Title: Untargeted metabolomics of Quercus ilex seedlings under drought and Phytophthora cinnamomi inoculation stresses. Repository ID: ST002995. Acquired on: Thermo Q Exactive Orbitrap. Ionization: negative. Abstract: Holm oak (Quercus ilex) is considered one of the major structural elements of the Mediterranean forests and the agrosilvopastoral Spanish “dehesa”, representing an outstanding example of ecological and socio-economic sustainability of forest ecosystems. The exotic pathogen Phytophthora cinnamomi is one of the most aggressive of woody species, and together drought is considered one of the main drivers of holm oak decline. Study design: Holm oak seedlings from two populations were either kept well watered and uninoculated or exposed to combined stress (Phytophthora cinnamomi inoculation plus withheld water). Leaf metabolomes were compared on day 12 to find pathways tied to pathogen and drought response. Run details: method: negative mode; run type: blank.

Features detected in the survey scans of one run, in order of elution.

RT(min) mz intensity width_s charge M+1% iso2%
12.53 326.865 1.7e5 11 - - -
12.53 404.873 1.6e5 3 - - -
12.53 110.985 1.5e5 9 - - -
12.53 138.860 1.5e5 3 - - -
12.53 380.872 3.6e5 62 - - -
12.53 732.828 2.2e5 22 - - -
12.53 100.926 1.8e5 9 - - -
12.54 376.903 1.8e5 9 - - -
12.54 318.881 1.5e5 6 - - -
12.54 537.865 2.4e5 28 - - -
12.55 1018.751 1.7e5 6 - - -
12.56 368.906 5.1e5 101 - - -
12.56 368.919 4.9e5 67 - - -
12.56 246.894 1.6e5 17 - - -
12.56 521.861 1.5e5 4 - - -
12.56 306.918 8.4e5 223 - - -
12.56 112.422 5.9e5 2 - - -
12.56 668.816 5.9e5 67 - - -
12.56 312.885 4.3e5 72 - - -
12.56 752.768 2.7e5 31 - - -
12.56 606.847 1.8e5 9 - - -
12.57 113.554 5.9e5 3 - - -
12.57 158.928 2.6e5 62 - - -
12.57 800.815 1.9e5 3 - - -
12.57 180.965 1.6e5 138 - - -
12.57 488.827 1.5e5 10 - - -
12.57 113.557 4.4e5 2 - - -
12.57 338.893 2.0e5 3 - - -
12.57 174.948 1.8e5 5 - - -
12.57 516.896 1.8e5 6 - - -
12.57 117.919 1.8e5 6 - - -
12.57 157.011 1.7e5 14 - - -
12.57 432.877 1.6e5 3 - - -
12.57 405.883 1.5e5 3 - - -
12.58 391.904 3.2e5 74 - - -
12.58 380.922 2.2e5 52 - - -
12.58 573.825 1.5e5 5 - - -
12.59 113.555 1.1e6 2 - - -
12.59 616.844 8.0e5 103 - - -
12.59 374.905 5.5e5 183 - - -
12.59 382.925 2.2e5 47 - - -
12.59 172.941 1.9e5 31 - - -
12.59 112.420 1.0e6 3 - - -
12.59 562.831 1.9e5 35 - - -
12.60 431.929 1.6e5 5 - - -
12.60 468.844 2.1e5 20 - - -
12.60 516.846 2.0e5 52 - - -
12.61 548.856 5.8e5 84 - - -
12.61 112.421 5.5e5 2 - - -
12.61 647.829 3.3e5 3 - - -
12.61 248.971 2.7e5 9 - - -
12.61 332.173 2.2e5 9 - - -
12.61 238.910 1.9e5 26 - - -
12.61 342.859 1.7e5 29 - - -
12.61 539.832 1.7e5 3 - - -
12.61 206.885 1.6e5 7 - - -
12.61 641.812 1.5e5 4 - - -
12.61 732.827 2.5e5 12 - - -
12.61 476.838 2.5e5 18 - - -
12.61 170.910 2.3e5 60 - - -
12.61 181.947 1.6e5 14 - - -
12.61 540.853 1.6e5 5 - - -
12.61 131.947 1.6e5 4 - - -
12.61 698.834 1.5e5 4 - - -
12.62 526.875 2.2e6 109 - - -
12.62 510.880 3.2e5 134 - - -
12.62 318.881 1.6e5 4 - - -
12.62 746.802 8.2e5 93 - - -
12.62 214.934 6.3e5 92 - - -
12.62 278.937 2.8e5 35 - - -
12.62 456.862 2.1e5 8 - - -
12.62 392.905 1.9e5 18 - - -
12.62 143.952 1.8e5 14 - - -
12.62 110.985 1.7e5 11 - - -
12.62 524.849 1.7e5 3 - - -
12.63 232.932 6.1e5 87 - - -
12.63 576.834 3.1e5 21 - - -
12.63 950.763 3.1e5 63 - - -
12.63 246.960 2.9e5 10 - - -
12.63 160.982 2.0e5 33 - - -
12.63 534.857 1.8e5 12 - - -
12.63 112.989 2.8e6 8 - - -
12.63 134.875 1.5e5 8 - - -
12.64 724.768 1.7e5 18 - - -
12.64 736.752 1.6e5 7 - - -
12.64 469.853 1.5e5 3 - - -
12.65 146.961 1.8e5 4 - - -
12.65 112.982 2.9e6 4 - - -
12.65 357.921 2.7e5 45 - - -
12.65 118.030 1.9e5 21 - - -
12.65 633.856 1.8e5 6 - - -
12.65 314.882 1.6e5 8 - - -
12.66 814.789 6.4e5 94 - - -
12.66 182.977 2.7e5 93 - - -
12.66 712.808 1.9e5 2 - - -
12.66 715.816 2.5e5 10 - - -
12.66 721.862 1.6e5 5 - - -
12.67 701.843 1.7e5 7 - - -
12.67 112.989 2.6e6 7 - - -
12.67 504.881 2.4e5 93 - - -
12.67 174.964 1.7e5 7 - - -
12.67 690.798 1.7e5 6 - - -
12.67 606.846 1.6e5 3 - - -
12.68 610.826 7.3e5 74 - - -
12.68 1018.750 1.9e5 18 - - -
12.68 506.857 1.5e5 4 - - -
12.68 113.555 9.3e5 2 - - -
12.68 510.859 6.5e5 65 - - -
12.68 112.993 4.6e5 4 - - -
12.68 179.056 2.2e5 35 - - -
12.68 666.840 1.9e5 26 - - -
12.68 212.979 1.8e5 22 - - -
12.69 112.420 8.9e5 2 - - -
12.69 270.900 1.8e5 14 - - -
12.69 571.834 1.7e5 1 - - -
12.70 99.006 1.1e6 172 - - -
12.70 719.857 1.8e5 19 - - -
12.70 206.885 1.5e5 5 - - -
12.70 131.020 1.8e5 30 - - -
12.70 129.056 1.5e5 6 - - -
12.71 113.553 7.7e5 3 - - -
12.71 112.421 7.5e5 5 - - -
12.71 503.873 2.5e5 23 - - -
12.71 638.833 1.8e5 2 - - -
12.71 594.863 1.1e6 99 - - -
12.71 112.972 3.9e5 5 - - -
12.71 113.926 1.8e5 7 - - -
12.71 177.957 1.7e5 8 - - -
12.71 115.996 1.6e5 9 - - -
12.72 112.981 2.9e6 6 - - -
12.72 678.814 9.5e5 85 - - -
12.72 579.842 4.0e5 12 - - -
12.72 165.960 3.9e5 77 - - -
12.72 148.949 2.2e5 53 - - -
12.72 398.885 1.6e5 10 - - -
12.72 136.872 1.5e5 5 - - -
12.72 798.774 1.5e5 4 - - -
12.73 148.919 2.9e5 51 - - -
12.73 562.830 2.3e5 24 - - -
12.73 385.887 2.3e5 43 - - -
12.74 102.957 1.7e6 8 - - -
12.74 294.953 1.6e6 164 - - -
12.74 712.808 2.1e5 4 - - -
12.74 157.012 1.8e5 18 - - -
12.75 113.555 8.0e5 2 - - -
12.75 752.819 5.3e5 98 - - -
12.75 667.849 2.2e5 3 - - -
12.75 138.019 1.9e5 133 - - -
12.75 613.811 1.7e5 3 - - -
12.75 174.963 1.6e5 6 - - -
12.75 112.420 8.5e5 2 - - -
12.75 112.972 4.1e5 2 - - -
12.75 537.841 2.1e5 9 - - -
12.75 571.858 1.9e5 4 - - -
12.75 599.863 1.7e5 9 - - -
12.76 144.999 6.3e5 62 1 14 -
12.76 256.930 2.2e5 32 - - -
12.76 112.990 2.6e6 4 - - -
12.76 888.793 2.6e5 40 - - -
12.76 469.879 1.6e5 4 - - -
12.76 134.875 1.5e5 10 - - -
12.77 516.896 1.8e5 7 - - -
12.77 398.857 1.5e5 5 - - -
12.77 324.868 1.5e5 4 - - -
12.78 112.982 3.1e6 9 - - -
12.78 112.982 3.0e6 10 - - -
12.78 536.883 2.1e5 125 - - -
12.78 314.882 1.7e5 10 - - -
12.78 469.853 2.3e5 9 - - -
12.79 174.964 1.6e5 2 - - -
12.79 146.923 6.6e5 106 - - -
12.79 325.906 1.7e5 15 - - -
12.80 300.931 3.1e6 116 - - -
12.80 317.899 1.6e5 5 - - -
12.80 146.961 1.5e5 6 - - -
12.80 186.938 8.7e5 111 - - -
12.80 228.963 5.2e5 76 - - -
12.80 545.849 3.1e5 12 - - -
12.80 296.950 2.7e5 47 - - -
12.80 630.847 1.9e5 14 - - -
12.80 401.925 1.7e5 2 - - -
12.80 334.869 1.5e5 3 - - -
12.80 180.981 1.5e5 4 - - -
12.80 206.885 1.5e5 5 - - -
12.81 532.841 9.2e5 73 - - -
12.81 112.421 6.7e5 4 - - -
12.81 98.907 2.1e5 14 - - -
12.81 510.808 2.0e5 5 - - -
12.82 647.803 1.6e5 5 - - -
12.82 534.857 1.5e5 2 - - -
12.82 112.419 7.2e5 2 - - -
12.84 86.986 6.4e5 59 - - -
12.84 159.982 2.7e5 65 - - -
12.84 667.849 1.7e5 5 - - -
12.84 174.948 1.7e5 7 - - -
12.84 172.941 1.6e5 4 - - -
12.84 584.883 1.5e5 4 - - -
12.84 469.879 2.2e5 7 - - -
12.84 118.030 1.6e5 6 - - -
12.85 374.884 1.5e6 77 - - -
12.85 464.853 8.9e5 60 - - -
12.85 494.844 3.4e5 15 - - -
12.85 448.909 1.7e5 8 - - -
12.85 521.862 1.6e5 18 - - -
12.85 333.937 2.3e5 63 - - -
12.85 527.879 2.2e5 64 - - -
12.85 301.935 1.9e5 13 - - -
12.85 701.842 1.6e5 3 - - -
12.85 172.929 1.5e5 4 - - -
12.86 255.929 3.2e5 74 - - -
12.86 820.756 2.7e5 33 - - -
12.86 324.917 2.4e5 41 - - -
12.86 448.838 2.3e5 24 - - -
12.86 633.856 1.5e5 5 - - -
12.86 599.863 1.5e5 4 - - -
12.86 690.798 1.5e5 4 - - -
12.86 474.867 1.5e5 4 - - -
12.87 542.838 6.4e5 51 - - -
12.87 500.863 2.5e5 34 - - -
12.87 604.871 1.5e5 3 - - -
12.87 352.903 1.7e6 81 - - -
12.87 442.872 1.2e6 68 - - -
12.87 730.787 3.5e5 49 - - -
12.87 644.821 3.0e5 11 - - -
12.87 516.825 1.9e5 27 - - -
12.87 376.903 1.6e5 17 - - -
12.87 600.777 1.5e5 3 - - -
12.88 181.976 8.4e5 158 - - -
12.88 113.554 7.3e5 3 - - -
12.88 112.421 7.0e5 5 - - -
12.88 652.800 2.0e5 16 - - -
12.88 138.860 1.7e5 18 - - -
12.88 324.868 1.7e5 2 - - -
12.88 181.947 1.5e5 6 - - -
12.88 715.816 1.5e5 5 - - -
12.88 571.859 1.5e5 6 - - -
12.89 246.894 1.5e5 17 - - -
12.89 84.991 6.1e5 128 - - -
12.89 662.852 4.4e5 78 - - -
12.89 735.837 1.5e5 4 - - -
12.90 600.829 7.8e5 76 - - -
12.90 227.966 5.0e5 59 - - -
12.90 248.973 2.5e5 14 - - -
12.90 113.012 1.8e5 3 - - -
12.90 323.917 3.7e5 64 - - -
12.90 404.873 2.6e5 13 - - -
12.90 469.853 2.0e5 5 - - -
12.90 657.888 1.6e5 7 - - -
12.91 656.835 6.5e5 92 - - -
12.91 718.800 2.0e5 22 - - -
12.91 698.834 1.6e5 4 - - -
12.91 516.896 1.6e5 3 - - -
12.91 426.856 5.2e5 46 - - -
12.91 578.846 2.6e5 41 - - -
12.91 681.823 2.6e5 5 - - -
12.92 527.446 2.2e6 3 1 38 6
12.92 306.897 9.8e5 74 - - -
12.92 266.904 3.0e5 24 - - -
12.92 382.911 1.8e5 19 - - -
12.92 732.828 1.8e5 3 - - -
12.92 534.857 2.1e5 4 - - -
12.92 442.842 2.0e5 25 - - -
12.92 374.872 1.5e5 13 - - -
12.93 244.897 4.7e5 64 - - -
12.93 136.983 2.6e5 53 - - -
12.94 265.950 1.9e5 22 - - -
12.94 112.982 3.0e6 6 - - -
12.94 314.938 2.4e5 18 - - -
12.94 410.847 1.8e5 8 - - -
12.95 166.961 3.9e5 59 - - -
12.95 647.804 1.7e5 3 - - -
12.95 420.890 4.7e5 60 - - -
12.95 474.852 3.6e5 20 - - -
12.95 578.796 2.7e5 21 - - -
12.95 234.948 2.3e5 26 - - -
12.95 393.893 1.8e5 9 - - -
12.96 288.887 2.6e5 42 - - -
12.96 537.841 2.2e5 7 - - -
12.96 579.818 1.7e5 3 - - -
12.96 588.846 1.1e6 89 - - -
12.96 448.859 2.8e5 19 - - -
12.96 584.813 2.5e5 47 - - -
12.96 130.983 2.3e5 26 - - -
12.97 520.858 1.9e6 103 - - -
12.97 233.947 3.3e5 55 - - -
12.97 96.974 2.0e5 2 - - -
12.97 743.793 1.5e5 3 - - -
12.97 526.824 9.0e5 50 - - -
12.97 508.846 3.4e5 12 - - -
12.97 207.051 2.2e5 21 - - -
12.97 476.838 2.0e5 20 - - -
12.98 594.812 6.9e5 58 - - -
12.98 204.030 5.2e5 3 - - -
12.98 210.950 4.8e5 64 - - -
12.98 453.875 2.3e5 63 - - -
12.98 172.941 1.7e5 7 - - -
12.98 392.905 1.5e5 3 - - -
12.98 262.911 4.8e5 77 - - -
12.99 257.919 1.6e5 23 - - -
12.99 641.812 2.4e5 5 - - -
12.99 164.964 1.6e5 23 - - -
13.00 260.916 1.1e6 114 - - -
13.00 112.999 4.2e5 1 - - -
13.00 684.781 2.4e5 23 - - -
13.00 248.973 2.4e5 4 - - -
13.00 174.963 2.3e5 8 - - -
13.00 616.794 2.2e5 3 - - -
13.00 746.752 2.0e5 9 - - -
13.00 814.739 1.9e5 5 - - -
13.00 430.876 1.7e5 9 - - -
13.00 510.829 1.5e5 4 - - -
13.00 452.871 2.5e6 106 - - -
13.00 368.888 3.6e5 54 - - -
13.00 332.921 3.5e5 22 - - -
13.00 214.910 2.9e5 45 - - -
13.00 668.765 2.1e5 25 - - -
13.00 607.819 2.1e5 9 - - -
13.00 736.752 2.1e5 14 - - -
13.00 694.787 1.5e5 6 - - -
13.00 448.909 1.5e5 9 - - -
13.01 644.850 8.4e5 109 - - -
13.01 662.800 5.7e5 59 - - -
13.01 138.860 1.8e5 11 - - -
13.01 458.837 7.9e5 55 - - -
13.01 356.923 3.1e5 11 - - -
13.02 112.991 1.5e6 17 - - -
13.02 436.855 3.5e5 23 - - -
13.02 573.825 2.3e5 7 - - -
13.02 377.866 2.1e5 63 - - -
13.02 646.783 1.5e5 10 - - -
13.02 338.887 2.4e5 13 - - -
13.02 509.879 2.0e5 9 - - -
13.03 129.976 1.3e6 77 - - -
13.03 390.849 1.1e6 36 - - -
13.03 740.785 4.4e5 58 - - -
13.03 650.816 3.9e5 18 - - -
13.03 113.552 3.6e5 6 - - -
13.03 246.936 3.0e5 15 - - -
13.03 539.831 2.5e5 4 - - -
13.03 314.923 2.2e5 121 - - -
13.03 660.823 1.7e5 8 - - -
13.03 505.838 1.7e5 4 - - -
13.04 672.798 5.6e5 9 - - -
13.04 288.936 4.1e5 14 - - -
13.04 174.948 2.6e5 11 - - -
13.04 174.908 2.3e5 47 - - -
13.04 504.843 2.9e5 16 - - -
13.04 536.823 2.3e5 4 - - -
13.04 802.756 2.2e5 11 - - -
13.05 113.555 1.0e6 2 - - -
13.05 112.420 1.0e6 2 - - -
13.05 462.878 4.5e5 14 - - -
13.05 656.782 3.3e5 11 - - -
13.05 604.810 3.2e5 13 - - -
13.05 734.768 2.7e5 11 - - -
13.05 244.947 2.3e5 24 - - -
13.05 728.811 1.8e5 4 - - -
13.05 870.743 1.7e5 6 - - -
13.05 510.808 2.7e5 12 - - -
13.05 724.768 2.5e5 14 - - -
13.06 160.976 2.3e6 139 - - -
13.06 440.888 2.1e6 10 1 8 -
13.06 446.854 1.4e6 11 - - -
13.06 576.863 1.2e6 12 1 14 -
13.06 362.902 1.1e6 41 - - -
13.06 514.841 1.1e6 13 - - -
13.06 326.903 7.4e5 14 - - -
13.06 146.997 5.3e5 31 - - -
13.06 112.972 4.5e5 4 - - -
13.06 638.833 3.7e5 9 - - -
13.06 362.890 1.8e5 6 - - -
13.06 678.766 1.7e5 3 - - -
13.06 508.875 1.5e6 10 - - -
13.06 402.884 1.2e6 121 - - -
13.06 394.890 7.7e5 201 - - -
13.06 520.807 6.2e5 10 - - -
13.06 216.013 4.8e5 2 - - -
13.06 588.795 4.3e5 12 - - -
13.06 174.949 2.5e5 4 - - -
13.06 308.906 1.7e5 8 - - -
13.06 498.864 1.5e5 8 - - -
13.07 294.914 2.6e6 19 - - -
13.07 175.959 1.3e6 14 - - -
13.07 368.867 1.0e6 15 - - -
13.07 198.936 7.8e5 81 - - -
13.07 582.829 6.6e5 15 - - -
13.07 176.909 3.5e5 18 - - -
13.07 706.820 3.0e5 8 - - -
13.07 576.812 2.9e5 9 - - -
13.07 248.973 2.4e5 3 - - -
13.07 474.866 1.6e5 7 - - -
13.07 244.978 1.6e5 3 - - -
13.07 598.797 1.5e5 3 - - -
13.07 424.872 3.1e5 10 - - -
13.08 112.982 3.0e6 9 - - -
13.08 136.863 1.0e6 15 - - -
13.08 488.827 3.4e5 13 - - -
13.08 650.765 2.2e5 8 - - -
13.08 134.865 2.1e6 15 - - -
13.08 404.882 5.8e5 11 1 35 -
